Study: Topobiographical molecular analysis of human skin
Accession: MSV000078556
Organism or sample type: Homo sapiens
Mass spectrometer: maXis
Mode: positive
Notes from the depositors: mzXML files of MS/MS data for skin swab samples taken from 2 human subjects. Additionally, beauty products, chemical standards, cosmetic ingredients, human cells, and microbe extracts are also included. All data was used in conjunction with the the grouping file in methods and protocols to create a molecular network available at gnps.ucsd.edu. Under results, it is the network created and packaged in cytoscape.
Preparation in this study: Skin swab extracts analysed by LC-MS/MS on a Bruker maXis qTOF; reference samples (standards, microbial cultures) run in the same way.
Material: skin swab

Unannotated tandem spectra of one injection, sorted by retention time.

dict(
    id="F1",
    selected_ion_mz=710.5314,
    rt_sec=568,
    mz_array=np.array([708.0466,707.5453,708.5486,710.5234,365.1370,706.4690,707.9810,707.4904,173.1523,115.1116,699.5349,703.2625,706.9843]),
    intensity_array=np.array([999,683,421,309,191,96,88,82,63,60,46,44,41])
)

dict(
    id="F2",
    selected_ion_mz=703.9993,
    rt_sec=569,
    mz_array=np.array([703.9933,365.1340,700.4883,699.9897,173.1525,700.9898,701.4783,115.1098,699.0347,701.5265,117.0886,115.0796,361.8904,686.1066]),
    intensity_array=np.array([999,543,482,392,174,145,125,122,113,110,90,84,84,81])
)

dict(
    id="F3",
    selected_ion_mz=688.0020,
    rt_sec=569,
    mz_array=np.array([685.0170,685.5156,173.1527,686.0192,231.1928,687.9950,115.1093,117.0900,233.1731,269.7173,289.2357,385.8021,327.7601,299.2425]),
    intensity_array=np.array([999,642,415,355,270,268,185,168,156,149,133,110,96,90])
)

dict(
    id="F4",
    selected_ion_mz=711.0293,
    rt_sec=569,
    mz_array=np.array([708.0447,707.5449,708.5479,711.0274,709.0535,365.1348,173.1553,708.4900,117.0903,707.9730,707.4755,551.3307,233.1820,174.1532]),
    intensity_array=np.array([999,574,573,336,296,139,112,106,89,81,64,59,56,51])
)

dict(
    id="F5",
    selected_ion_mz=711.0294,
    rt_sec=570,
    mz_array=np.array([707.5455,708.0480,708.5508,709.0515,711.0255,707.4667,365.1359,707.9809,115.1118,366.1382,117.0890,233.1730,370.8020,371.2424]),
    intensity_array=np.array([999,992,722,428,416,152,117,113,85,83,76,76,58,53])
)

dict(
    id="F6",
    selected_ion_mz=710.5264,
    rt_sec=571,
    mz_array=np.array([708.0484,707.5461,708.5482,710.5252,706.9761,365.1324,707.4739,700.0375,173.1521,707.9740,699.0435]),
    intensity_array=np.array([999,669,457,312,130,90,75,54,53,47,41])
)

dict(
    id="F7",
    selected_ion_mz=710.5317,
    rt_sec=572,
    mz_array=np.array([708.0464,707.5439,708.5486,710.5250,365.1358,706.9735,707.4737,173.1521,707.9687,699.0357,706.4744,366.1330]),
    intensity_array=np.array([999,970,507,313,141,121,95,61,61,53,49,44])
)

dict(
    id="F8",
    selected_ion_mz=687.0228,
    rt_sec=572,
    mz_array=np.array([685.0182,685.5178,173.1525,115.1107,231.1944,298.7383,233.1729,327.7621,269.7175,117.0892,289.2357,385.8019,232.1965,175.1310]),
    intensity_array=np.array([999,725,548,327,316,250,236,207,200,198,166,165,141,132])
)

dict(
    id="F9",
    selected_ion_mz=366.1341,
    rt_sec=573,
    mz_array=np.array([366.1361,141.1082,151.0950,129.9852,237.1689,362.3066,117.0674]),
    intensity_array=np.array([999,152,133,118,104,104,95])
)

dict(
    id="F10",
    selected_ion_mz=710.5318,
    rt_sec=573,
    mz_array=np.array([707.5447,708.0460,708.5483,710.5236,707.4721,706.9813,365.1328,366.1353,699.0383,706.4733,173.1509,231.1960,117.0877,699.5383]),
    intensity_array=np.array([999,863,520,393,121,115,107,98,64,64,60,52,44,44])
)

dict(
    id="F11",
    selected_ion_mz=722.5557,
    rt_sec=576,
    mz_array=np.array([722.5486,173.1514,720.5304,714.6202,422.7721,714.0568,108.0804,204.1295,337.1126,696.1184,203.1620,243.1793,267.1569,269.7205]),
    intensity_array=np.array([999,135,85,63,59,59,54,54,54,54,52,52,52,50])
)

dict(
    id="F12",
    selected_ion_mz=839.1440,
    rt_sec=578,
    mz_array=np.array([839.1344,173.1489,117.0900,115.1100,233.1758,830.6287,231.1935,115.0736,837.6089,830.1219,824.7849,835.1004,244.1664,836.3649]),
    intensity_array=np.array([999,198,148,146,138,109,82,80,68,60,51,51,49,49])
)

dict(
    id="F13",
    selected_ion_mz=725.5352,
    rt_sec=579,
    mz_array=np.array([723.0560,722.5512,725.5305,723.5557,173.1527,714.0355,714.5306,115.1108,117.0893]),
    intensity_array=np.array([999,794,581,484,72,67,63,59,56])
)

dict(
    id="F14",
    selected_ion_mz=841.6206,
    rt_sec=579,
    mz_array=np.array([838.6351,839.1341,841.6155,839.6390,173.1520,115.1100,233.1713,231.1957,838.1179,117.0900,830.6279,118.0936,349.2521,727.5220]),
    intensity_array=np.array([999,877,789,541,191,129,122,104,97,92,77,72,67,55])
)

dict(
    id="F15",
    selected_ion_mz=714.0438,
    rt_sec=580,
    mz_array=np.array([714.0378,231.1910,233.1727,115.1110,289.2382,173.1508,117.0893,241.2213,451.6703,312.2277,545.3687,336.7644,711.5135,243.1720]),
    intensity_array=np.array([999,231,212,208,193,189,170,123,112,100,100,96,96,93])
)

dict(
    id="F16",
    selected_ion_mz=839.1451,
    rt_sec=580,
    mz_array=np.array([839.1338,117.0892,173.1524,115.1100,175.1303,405.3202,231.1914,832.5838,115.0730,289.2347,830.6119,269.7179,836.5709,366.1156]),
    intensity_array=np.array([999,235,225,132,57,56,48,48,46,42,41,38,38,34])
)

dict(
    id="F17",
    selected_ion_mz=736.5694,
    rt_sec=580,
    mz_array=np.array([736.5663,733.5210,733.0093,734.5282,115.1087,734.5168,734.0159,117.0896,123.9392,733.6412,512.9872,197.1267,338.2900,569.7984]),
    intensity_array=np.array([999,672,462,364,284,278,265,197,197,185,148,142,142,142])
)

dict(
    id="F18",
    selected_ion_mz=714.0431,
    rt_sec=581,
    mz_array=np.array([714.0372,115.1085,173.1513,233.1737,231.1916,299.2387,327.7590,298.7395,241.1965,269.7181,117.0883,232.2004,417.2886,405.3172]),
    intensity_array=np.array([999,400,374,364,253,224,198,173,154,147,143,143,140,136])
)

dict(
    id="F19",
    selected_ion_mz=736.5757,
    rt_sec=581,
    mz_array=np.array([733.5251,735.0149,734.0005,733.0195,173.1528,734.5184,145.1195,233.1771,406.3309,338.2022,366.1459,725.1251,320.3279,337.1098]),
    intensity_array=np.array([999,988,712,553,414,404,308,308,287,276,265,255,244,244])
)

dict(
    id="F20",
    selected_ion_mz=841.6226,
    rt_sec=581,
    mz_array=np.array([839.1343,838.6329,839.6359,841.6157,173.1530,115.1114,117.0901,231.1925,233.1735,831.1252,830.6179,728.0120,174.1538,175.1346]),
    intensity_array=np.array([999,686,631,567,223,215,125,110,92,75,48,44,42,42])
)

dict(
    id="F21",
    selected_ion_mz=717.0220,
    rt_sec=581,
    mz_array=np.array([714.0362,173.1518,714.5394,231.1939,115.1125,117.0899,715.0427,269.7166,233.1745,327.7605,298.7427,243.1719,250.1938,429.2888]),
    intensity_array=np.array([999,701,629,309,265,243,237,224,193,193,163,141,127,121])
)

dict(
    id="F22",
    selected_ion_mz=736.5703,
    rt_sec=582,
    mz_array=np.array([736.5670,733.5209,734.0179,733.0172,173.1518,734.5188,115.1097,117.0915,735.0258,728.0562,162.1616,729.0454,733.3534,174.1564]),
    intensity_array=np.array([999,304,244,195,99,99,80,69,43,42,40,40,40,36])
)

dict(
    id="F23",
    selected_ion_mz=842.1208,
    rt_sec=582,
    mz_array=np.array([839.1378,838.6364,839.6393,842.1138,840.1429,173.1537,115.1110,233.1704,214.1527,117.0894,269.7176,840.4744,831.1272,356.7802]),
    intensity_array=np.array([999,748,552,528,317,286,177,124,65,62,62,62,59,56])
)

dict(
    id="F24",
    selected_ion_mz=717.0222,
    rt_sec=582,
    mz_array=np.array([714.0386,714.5408,715.0432,717.0216,173.1523,231.1948,115.1094,269.7189,117.0916,298.7432,233.1733,289.2347,159.1345,330.2411]),
    intensity_array=np.array([999,765,667,534,514,447,246,241,174,174,144,137,124,113])
)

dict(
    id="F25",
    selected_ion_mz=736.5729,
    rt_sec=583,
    mz_array=np.array([736.5668,733.5156,734.5165,733.0127,734.0237,173.1508,735.0212,733.6147,598.8255,116.1142,734.6265,174.1528,280.1846,311.2379]),
    intensity_array=np.array([999,265,240,226,200,178,72,70,59,57,50,46,44,44])
)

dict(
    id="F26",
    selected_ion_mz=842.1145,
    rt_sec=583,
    mz_array=np.array([839.1411,838.6366,839.6400,842.1141,840.1386,173.1511,115.1113,117.0901,727.5082,231.1963,233.1712,839.0587,185.1295,831.1166]),
    intensity_array=np.array([999,922,634,511,490,369,127,103,94,76,73,67,63,55])
)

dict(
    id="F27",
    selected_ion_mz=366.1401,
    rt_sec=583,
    mz_array=np.array([366.1387,151.0932,214.9941,267.8666,244.0998,249.1472,364.1896,129.9874,214.1496,298.9315,243.0961,282.9463]),
    intensity_array=np.array([999,102,102,93,89,89,89,84,84,84,80,76])
)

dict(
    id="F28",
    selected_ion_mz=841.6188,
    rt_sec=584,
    mz_array=np.array([839.1370,841.6130,838.6355,839.6341,173.1517,115.1093,117.0904,231.1937,233.1757,830.1193]),
    intensity_array=np.array([999,830,771,558,187,130,107,52,48,42])
)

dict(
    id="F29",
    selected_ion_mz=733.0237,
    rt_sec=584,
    mz_array=np.array([733.0135,729.0125,729.5138,730.5334,173.1505,117.0923,728.4995,231.1917,728.0228,257.1819,725.0090,425.2993,101.0974,115.1116]),
    intensity_array=np.array([999,358,212,152,139,96,77,75,64,62,60,58,54,54])
)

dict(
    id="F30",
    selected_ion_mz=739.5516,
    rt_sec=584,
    mz_array=np.array([736.5685,737.0668,737.5706,739.5425,735.9863,173.1502,735.4893,117.0883,175.1317,736.9928,231.1904]),
    intensity_array=np.array([999,803,575,278,109,79,78,60,46,45,41])
)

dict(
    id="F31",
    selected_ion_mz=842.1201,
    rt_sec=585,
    mz_array=np.array([838.6359,839.1342,839.6394,842.1163,840.1401,173.1526,115.1110,117.0898,233.1727,175.1322,185.1296,231.1926,728.5220,487.3093]),
    intensity_array=np.array([999,990,720,502,415,314,262,201,100,96,82,65,61,58])
)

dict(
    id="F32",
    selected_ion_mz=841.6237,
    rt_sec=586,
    mz_array=np.array([839.1345,838.6342,841.6144,839.6384,173.1516,233.1744,115.1111,117.0903,231.1929]),
    intensity_array=np.array([999,934,696,545,103,79,75,53,50])
)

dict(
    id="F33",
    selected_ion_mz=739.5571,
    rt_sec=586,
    mz_array=np.array([736.5646,737.0675,737.5682,739.5466,735.9930,736.4946,233.1730,736.9929,737.4952,231.1948,115.1086,714.0587,157.1199,117.0900]),
    intensity_array=np.array([999,700,607,335,161,108,86,64,62,61,58,52,47,46])
)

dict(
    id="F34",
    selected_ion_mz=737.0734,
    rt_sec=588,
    mz_array=np.array([737.0693,735.4892,733.0148,734.0185,733.5142,115.1109,173.1531,117.0945,734.5104,280.6977,135.1123,728.0508,731.6298,285.0110]),
    intensity_array=np.array([999,484,325,266,252,218,130,108,108,76,74,71,68,65])
)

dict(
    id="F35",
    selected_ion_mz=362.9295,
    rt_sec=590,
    mz_array=np.array([163.0725,243.0990,105.0313,203.8863,254.1465,276.0009,107.9672,151.1007,226.9497,228.9472,164.0792,158.9637]),
    intensity_array=np.array([999,666,545,348,333,333,303,303,303,288,257,212])
)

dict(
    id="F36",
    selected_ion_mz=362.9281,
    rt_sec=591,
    mz_array=np.array([158.9615,163.0722,164.0818,105.0313,226.9522,129.9895,152.1016,180.9103,151.0906,255.1865,298.2235,165.0833,107.9628,243.0977]),
    intensity_array=np.array([999,826,520,347,326,265,224,224,214,214,214,204,194,184])
)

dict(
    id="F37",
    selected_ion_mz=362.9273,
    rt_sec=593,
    mz_array=np.array([163.0730,105.0322,158.9591,226.9489,164.0801,253.1391,226.8997,160.1046,243.0967,269.2186,352.8549,106.0319]),
    intensity_array=np.array([999,579,500,443,307,307,272,238,227,227,227,216])
)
